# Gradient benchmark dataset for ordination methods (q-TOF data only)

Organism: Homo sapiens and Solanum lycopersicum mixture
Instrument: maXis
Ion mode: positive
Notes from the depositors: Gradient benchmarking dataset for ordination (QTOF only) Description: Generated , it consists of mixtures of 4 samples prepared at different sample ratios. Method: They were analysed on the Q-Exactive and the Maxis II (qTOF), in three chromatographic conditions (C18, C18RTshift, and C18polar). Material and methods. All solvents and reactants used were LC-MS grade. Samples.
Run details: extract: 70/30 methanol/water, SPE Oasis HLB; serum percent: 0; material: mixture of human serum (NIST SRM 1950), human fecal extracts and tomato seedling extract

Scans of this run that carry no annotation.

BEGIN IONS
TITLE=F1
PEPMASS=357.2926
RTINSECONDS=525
81.069 10
91.049 11
93.067 20
95.084 85
96.089 14
97.100 13
107.084 26
109.099 100
110.105 12
121.100 29
123.115 8
135.116 23
149.134 12
279.264 9
END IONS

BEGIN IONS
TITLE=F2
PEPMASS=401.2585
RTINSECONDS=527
95.047 19
105.070 17
113.059 100
114.060 11
119.083 11
125.019 44
131.087 9
135.114 12
147.118 10
183.139 8
299.236 16
333.205 13
357.209 10
375.218 20
END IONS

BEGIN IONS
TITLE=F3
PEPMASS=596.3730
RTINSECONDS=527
95.048 24
113.058 49
169.015 20
187.026 20
209.047 19
235.063 20
301.253 100
302.255 20
319.263 18
333.171 82
334.176 30
335.171 30
373.181 42
435.203 34
END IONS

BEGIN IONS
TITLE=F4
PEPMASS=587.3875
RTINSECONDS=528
113.058 19
177.005 8
209.119 100
218.124 70
219.017 13
333.212 7
357.211 15
361.205 9
375.220 59
376.222 14
398.257 20
398.758 14
399.221 15
417.231 17
END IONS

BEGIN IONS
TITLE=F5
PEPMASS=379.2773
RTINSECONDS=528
91.052 11
93.068 12
95.048 55
95.084 9
105.068 10
107.085 10
113.058 100
119.084 9
121.100 13
131.084 12
133.099 9
135.115 12
136.038 10
145.100 9
END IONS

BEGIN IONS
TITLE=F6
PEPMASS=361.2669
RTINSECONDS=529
91.054 18
95.048 100
95.085 21
105.069 19
107.047 28
107.085 18
119.085 14
121.065 14
131.083 14
133.100 13
135.114 18
145.100 16
147.113 17
185.132 11
END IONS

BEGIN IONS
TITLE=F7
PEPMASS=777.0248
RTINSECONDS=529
209.119 5
218.125 6
398.258 15
398.759 8
399.261 2
401.266 100
402.269 15
END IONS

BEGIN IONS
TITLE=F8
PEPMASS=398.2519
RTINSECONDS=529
95.047 25
98.974 35
105.069 13
109.100 12
113.058 100
125.019 17
133.098 14
134.997 15
177.005 18
333.208 38
334.213 13
357.209 37
361.207 19
375.220 84
END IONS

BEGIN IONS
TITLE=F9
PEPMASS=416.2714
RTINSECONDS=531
95.085 15
136.038 100
147.117 12
151.073 16
152.033 62
154.050 24
180.029 15
204.063 21
218.080 26
222.077 17
232.095 21
236.091 15
246.113 13
264.123 13
END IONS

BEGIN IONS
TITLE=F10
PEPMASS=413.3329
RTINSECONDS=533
108.045 16
109.100 15
136.038 100
151.074 53
152.032 49
154.050 22
165.091 17
180.027 16
191.104 16
204.066 17
205.123 19
218.082 20
232.098 15
250.110 15
END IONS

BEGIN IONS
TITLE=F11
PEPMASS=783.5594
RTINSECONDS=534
401.265 100
402.269 28
403.272 4
405.297 65
406.301 7
END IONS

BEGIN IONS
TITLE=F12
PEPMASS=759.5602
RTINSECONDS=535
377.265 100
378.269 24
379.275 4
401.265 8
402.269 7
405.296 73
406.299 19
END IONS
